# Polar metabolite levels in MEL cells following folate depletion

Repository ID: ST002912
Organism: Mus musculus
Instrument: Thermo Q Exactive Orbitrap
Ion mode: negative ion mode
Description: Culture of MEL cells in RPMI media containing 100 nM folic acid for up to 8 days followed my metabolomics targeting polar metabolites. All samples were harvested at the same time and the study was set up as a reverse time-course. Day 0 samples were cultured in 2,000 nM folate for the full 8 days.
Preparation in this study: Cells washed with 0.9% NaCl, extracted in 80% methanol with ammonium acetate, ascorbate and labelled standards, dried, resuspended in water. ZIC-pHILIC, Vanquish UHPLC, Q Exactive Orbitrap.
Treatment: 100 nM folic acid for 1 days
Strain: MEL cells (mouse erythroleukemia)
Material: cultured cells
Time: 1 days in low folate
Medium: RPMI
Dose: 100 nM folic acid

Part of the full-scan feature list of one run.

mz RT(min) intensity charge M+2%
91.745 7.24 2.7e4 - -
349.054 7.28 5.2e5 1 -
75.009 7.28 4.5e5 - -
113.036 7.28 4.0e5 - -
125.900 7.28 1.2e5 - -
121.082 7.28 1.2e5 - -
183.987 7.28 7.1e4 - -
130.051 7.28 7.0e4 - -
130.931 7.28 6.5e4 - -
367.054 7.28 5.5e4 - -
211.098 7.28 5.2e4 - -
379.017 7.28 3.6e4 - -
214.833 7.28 3.5e4 - -
147.067 7.28 3.3e4 - -
242.080 7.28 2.6e4 - -
114.936 7.32 1.4e5 - -
164.058 7.32 1.3e5 - -
143.108 7.32 1.3e5 - -
238.095 7.32 9.3e4 - -
116.935 7.32 7.6e4 - -
410.565 7.32 6.9e4 - -
154.088 7.32 6.6e4 - -
127.898 7.32 5.6e4 - -
267.234 7.32 4.0e4 - -
369.009 7.36 5.9e4 - -
290.100 7.36 5.9e4 - -
142.015 7.36 5.7e4 - -
189.078 7.36 4.8e4 - -
118.999 7.36 4.1e4 - -
86.025 7.36 4.0e4 - -
398.059 7.36 3.7e4 - -
173.057 7.40 5.4e5 - -
194.992 7.40 2.8e5 - -
240.111 7.40 1.1e5 - -
248.974 7.40 6.0e4 - -
155.047 7.40 5.6e4 - -
353.038 7.40 5.0e4 - -
113.025 7.40 4.8e4 - -
385.065 7.40 4.0e4 - -
169.088 7.40 3.1e4 - -
184.968 7.40 2.7e4 - -
137.941 7.43 2.8e5 - -
390.038 7.43 2.4e5 - -
157.124 7.43 2.3e5 - -
390.050 7.43 2.0e5 - -
373.023 7.43 1.7e5 - -
191.011 7.43 1.3e5 - -
115.053 7.43 1.0e5 - -
284.268 7.43 8.0e4 - -
114.097 7.43 7.6e4 - -
149.034 7.43 7.0e4 - -
114.023 7.43 7.0e4 - -
119.067 7.43 5.7e4 - -
98.967 7.43 5.3e4 - -
429.153 7.43 5.3e4 - -
190.933 7.43 4.8e4 - -
274.020 7.43 4.3e4 - -
235.171 7.43 2.5e4 - -
293.998 7.47 1.6e5 - -
126.905 7.47 1.3e5 - -
213.002 7.47 1.2e5 - -
129.024 7.47 1.1e5 - -
142.051 7.47 9.3e4 - -
256.992 7.47 8.6e4 - -
372.027 7.47 7.7e4 - -
174.017 7.47 7.6e4 - -
151.002 7.47 7.6e4 - -
281.016 7.47 7.5e4 - -
318.933 7.47 7.1e4 - -
112.041 7.47 6.0e4 - -
387.020 7.47 6.0e4 - -
154.049 7.47 5.5e4 - -
221.155 7.47 5.1e4 - -
309.173 7.47 5.1e4 - -
188.025 7.47 5.0e4 - -
238.128 7.47 5.0e4 - -
128.971 7.47 4.4e4 - -
242.177 7.47 3.8e4 - -
128.981 7.47 3.8e4 - -
88.012 7.47 3.2e4 - -
123.902 7.51 3.9e5 - -
784.157 7.51 3.1e5 1 -
103.999 7.51 3.0e5 - -
391.573 7.51 2.2e5 2 -
125.901 7.51 1.6e5 - -
312.173 7.51 9.5e4 - -
230.079 7.51 9.4e4 - -
376.120 7.51 7.5e4 - -
389.054 7.51 6.5e4 - -
138.942 7.51 6.2e4 - -
114.089 7.51 6.0e4 - -
172.047 7.51 5.2e4 - -
140.072 7.51 5.1e4 - -
213.078 7.51 5.1e4 - -
249.150 7.51 5.1e4 - -
129.068 7.51 4.8e4 - -
239.130 7.51 4.7e4 - -
168.051 7.51 4.3e4 - -
109.041 7.51 4.0e4 - -
300.040 7.51 4.0e4 - -
380.049 7.51 3.8e4 - -
132.868 7.51 3.5e4 - -
123.057 7.51 2.8e4 - -
281.151 7.51 2.8e4 - -
392.049 7.55 9.7e4 - -
137.987 7.55 5.2e4 - -
215.013 7.55 4.7e4 - -
166.997 7.55 4.6e4 - -
371.976 7.55 4.6e4 - -
140.979 7.55 4.5e4 - -
206.047 7.55 3.4e4 - -
154.036 7.55 3.1e4 - -
228.010 7.55 3.1e4 - -
335.044 7.55 3.0e4 - -
139.938 7.59 5.6e4 - -
134.048 7.59 4.8e4 - -
236.106 7.59 4.8e4 - -
132.030 7.59 3.2e4 - -
215.093 7.59 3.1e4 - -
129.024 7.63 9.0e4 - -
162.041 7.63 8.0e4 - -
157.051 7.63 6.2e4 - -
228.051 7.63 5.1e4 - -
122.025 7.63 4.8e4 - -
277.145 7.63 4.0e4 - -
349.032 7.63 3.7e4 - -
159.030 7.66 5.3e5 - -
95.980 7.66 4.2e5 - -
105.019 7.66 3.8e5 - -
186.087 7.66 2.9e5 - -
261.062 7.66 2.2e5 - -
156.943 7.66 8.6e4 - -
96.985 7.66 8.0e4 - -
218.023 7.66 5.9e4 - -
242.042 7.66 5.7e4 - -
188.021 7.66 4.9e4 - -
205.160 7.66 4.5e4 - -
185.083 7.66 4.1e4 - -
340.204 7.66 4.0e4 - -
154.015 7.66 3.9e4 - -
140.966 7.66 3.8e4 - -
156.067 7.66 3.7e4 - -
187.062 7.66 3.7e4 - -
158.083 7.66 3.7e4 - -
100.988 7.66 3.5e4 - -
226.182 7.66 3.5e4 - -
131.072 7.66 3.3e4 - -
236.025 7.66 3.3e4 - -
296.027 7.66 3.1e4 - -
337.332 7.66 3.0e4 - -
247.047 7.66 2.3e4 - -
202.049 7.70 3.6e5 1 -
420.146 7.70 3.4e5 1 -
212.076 7.70 3.4e5 - -
189.091 7.70 2.4e5 - -
152.535 7.70 6.5e4 - -
91.022 7.70 6.4e4 - -
134.046 7.70 5.8e4 - -
163.040 7.70 5.3e4 - -
372.095 7.70 5.1e4 - -
135.045 7.70 4.1e4 - -
354.084 7.70 4.0e4 - -
207.013 7.70 4.0e4 - -
213.016 7.70 3.8e4 - -
171.030 7.70 3.8e4 - -
179.036 7.70 3.7e4 - -
254.221 7.70 3.6e4 - -
185.155 7.70 3.0e4 - -
303.037 7.70 3.0e4 - -
204.088 7.74 3.4e5 1 -
137.941 7.74 3.4e5 - -
122.968 7.74 2.1e5 - -
208.047 7.74 1.2e5 - -
297.047 7.74 1.0e5 - -
88.041 7.74 9.4e4 - -
72.970 7.74 6.4e4 - -
94.978 7.74 5.2e4 - -
235.122 7.74 3.9e4 - -
182.071 7.74 3.4e4 - -
147.067 7.74 3.2e4 - -
343.030 7.74 3.1e4 - -
192.040 7.74 3.1e4 - -
154.960 7.74 3.0e4 - -
90.972 7.78 3.4e5 - -
96.978 7.78 2.7e5 - -
160.950 7.78 1.0e5 - -
131.035 7.78 8.9e4 - -
174.041 7.78 3.1e4 - -
231.013 7.78 2.8e4 - -
189.077 7.78 2.8e4 - -
250.948 7.82 4.5e4 - -
173.046 7.82 3.3e4 - -
228.206 7.82 3.2e4 - -
76.970 7.86 4.3e5 - -
170.997 7.86 9.5e4 - -
305.033 7.86 8.8e4 - -
362.104 7.86 7.1e4 - -
106.023 7.86 4.3e4 - -
412.111 7.86 3.9e4 - -
213.078 7.86 3.0e4 - -
